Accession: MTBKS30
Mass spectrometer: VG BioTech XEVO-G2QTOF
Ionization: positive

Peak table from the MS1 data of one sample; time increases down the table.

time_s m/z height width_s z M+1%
49 1302.375 4.4e2 1 - -
49 1050.477 4.3e2 1 1 50
49 1091.470 5.8e2 1 - -
49 878.572 1.1e3 1 1 28
49 712.652 9.1e2 2 - -
49 376.806 8.3e2 2 - -
49 796.615 7.1e2 1 - -
49 1046.490 6.7e2 1 1 88
50 632.641 1.4e3 1 - -
50 628.693 1.2e3 2 - -
50 794.599 9.2e2 1 - -
50 968.494 7.1e2 1 - -
50 1093.454 4.6e2 1 - -
50 548.689 1.1e3 1 - -
50 1046.507 6.0e2 1 - -
50 802.564 5.0e2 1 - -
50 1300.388 4.6e2 1 - -
50 634.646 1.1e3 1 - -
50 718.614 8.7e2 1 - -
50 550.687 7.1e2 1 - -
50 970.489 6.3e2 0 1 35
50 796.600 5.3e2 1 - -
50 1222.384 4.5e2 1 - -
50 716.612 1.2e3 1 - -
50 1134.437 7.1e2 1 - -
50 968.511 6.2e2 1 - -
50 298.798 5.7e2 1 - -
50 464.728 1.4e3 1 - -
50 800.568 6.4e2 1 - -
50 550.693 5.9e2 1 - -
50 884.536 5.7e2 1 - -
50 211.085 7.7e2 1 - -
50 466.725 7.0e2 2 - -
50 382.765 1.4e3 1 - -
50 450.739 8.3e2 1 - -
50 249.041 4.5e2 1 - -
50 382.762 1.4e3 2 - -
50 448.740 1.3e3 1 - -
50 349.881 6.2e2 1 - -
50 265.922 5.1e2 1 - -
50 454.696 4.5e2 1 - -
50 465.040 4.4e2 1 - -
50 390.910 1.2e3 1 - -
50 196.857 6.7e2 1 - -
51 292.932 8.0e2 1 - -
51 524.669 6.5e2 1 - -
51 706.577 4.3e2 1 - -
51 622.617 4.2e2 1 - -
51 370.740 6.2e2 1 - -
51 272.787 5.0e2 1 - -
51 165.966 4.4e2 1 - -
51 247.911 9.8e2 1 - -
51 211.082 7.4e2 1 - -
51 210.970 7.0e2 1 - -
51 209.956 6.1e2 2 - -
51 321.844 4.9e2 1 - -
51 176.091 6.8e2 1 - -
51 360.711 5.6e2 1 - -
51 362.703 5.1e2 0 - -
51 171.015 6.0e2 1 - -
51 167.021 1.3e3 1 - -
51 309.055 6.5e2 1 - -
51 383.836 5.9e2 1 - -
52 133.059 7.2e2 2 - -
52 279.053 6.3e2 1 - -
52 105.109 8.1e2 2 - -
52 348.765 7.0e2 1 - -
52 261.926 6.6e2 1 - -
52 310.809 6.1e2 1 - -
52 309.060 5.5e2 2 - -
52 350.765 5.3e2 1 - -
52 348.780 5.0e2 1 - -
52 133.062 4.9e2 1 - -
52 279.044 8.8e2 1 - -
52 134.044 1.4e3 2 - -
52 181.070 1.2e3 2 - -
52 81.034 8.3e2 1 - -
52 186.016 5.4e2 2 - -
52 160.096 1.4e3 5 - -
52 120.065 8.1e2 2 - -
52 176.094 5.2e2 1 - -
52 149.062 8.0e2 2 - -
53 162.112 7.0e2 2 - -
53 258.108 7.1e2 1 1 15
53 176.103 8.7e2 1 - -
53 357.020 5.0e2 1 - -
53 102.054 1.2e3 2 - -
53 357.026 6.9e2 2 1 8
54 159.075 1.4e3 2 - -
54 285.012 7.1e2 2 - -
54 149.044 5.1e2 1 - -
54 382.075 4.8e2 1 - -
54 174.895 8.5e2 1 - -
54 176.099 7.2e2 2 - -
54 219.025 7.4e2 2 - -
54 127.038 7.1e2 3 - -
54 173.020 5.7e2 2 - -
54 149.047 4.5e2 1 - -
54 174.885 8.4e2 3 - -
54 145.050 4.6e2 1 - -
